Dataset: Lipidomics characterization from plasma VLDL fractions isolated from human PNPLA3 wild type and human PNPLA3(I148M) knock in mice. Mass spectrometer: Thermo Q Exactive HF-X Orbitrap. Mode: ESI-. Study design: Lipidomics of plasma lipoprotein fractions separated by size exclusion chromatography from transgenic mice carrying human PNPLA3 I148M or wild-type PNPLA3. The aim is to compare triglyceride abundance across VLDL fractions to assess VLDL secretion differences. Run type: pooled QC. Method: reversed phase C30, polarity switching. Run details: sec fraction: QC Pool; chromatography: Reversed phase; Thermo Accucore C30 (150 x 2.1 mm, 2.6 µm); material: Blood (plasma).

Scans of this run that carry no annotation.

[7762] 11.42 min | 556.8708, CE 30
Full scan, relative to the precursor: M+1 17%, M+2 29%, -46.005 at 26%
m/z,intensità
365.0561,999
195.2038,863
380.4693,740
110.9548,723
162.0314,716
64.0905,709
183.9455,705
344.0812,692
379.4317,664

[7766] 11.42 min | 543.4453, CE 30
m/z,intensità
480.0666,999
417.8461,969
260.9827,958
172.1405,931
267.9875,878
305.1807,849
176.1418,833
53.0549,808
122.9874,757
174.1130,751

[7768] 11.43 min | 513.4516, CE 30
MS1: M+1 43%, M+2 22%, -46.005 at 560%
m/z,intensità
513.4506,999
93.0166,433
108.0638,296
133.0534,284
114.0004,269
409.7261,266
364.2984,260
230.0005,257
64.0910,241
304.2866,237

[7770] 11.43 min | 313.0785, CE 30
m/z,intensità
91.0210,999
74.9896,79
92.8671,44

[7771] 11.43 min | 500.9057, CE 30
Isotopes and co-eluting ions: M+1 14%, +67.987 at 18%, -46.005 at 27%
m/z,intensità
93.0165,999
420.9272,685
267.9558,683
442.0815,674
410.1069,661
239.2485,641
285.9910,638

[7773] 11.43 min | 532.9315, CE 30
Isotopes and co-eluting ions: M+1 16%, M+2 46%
m/z,intensità
197.1666,999
72.9529,953
61.9873,930
520.1487,887
368.0071,867
267.0848,863

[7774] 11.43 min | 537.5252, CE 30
m/z,intensità
59.0128,999
537.5235,808
394.2180,472
196.0637,470
267.9111,419
472.1555,384
80.0274,373
147.0152,349
223.8206,341

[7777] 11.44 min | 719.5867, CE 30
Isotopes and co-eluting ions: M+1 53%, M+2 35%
m/z,intensità
61.9872,999
319.1579,595
475.3889,538
62.9856,534
284.1322,531
464.6936,481
103.0434,474
202.8126,467
54.9884,446

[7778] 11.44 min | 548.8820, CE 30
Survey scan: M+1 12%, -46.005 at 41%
m/z,intensità
305.1907,999
162.0354,968
376.2998,921
288.8448,884
82.0830,874
316.9409,837
65.9258,814
189.8646,798

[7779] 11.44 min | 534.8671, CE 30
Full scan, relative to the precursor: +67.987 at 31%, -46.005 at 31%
m/z,intensità
443.1279,999
442.5038,996
290.2030,995
498.7846,924
450.9958,921
362.9449,868
299.1029,843
53.0363,796
251.8316,794
64.0079,777

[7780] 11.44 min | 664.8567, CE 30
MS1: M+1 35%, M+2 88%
m/z,intensità
115.9199,999
100.9326,662
158.9747,521
64.0900,473
83.0609,424
632.7042,418
62.0541,414
52.0480,405
111.8773,396

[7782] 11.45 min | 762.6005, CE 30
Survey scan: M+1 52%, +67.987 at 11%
m/z,intensità
61.9872,999
699.5348,52
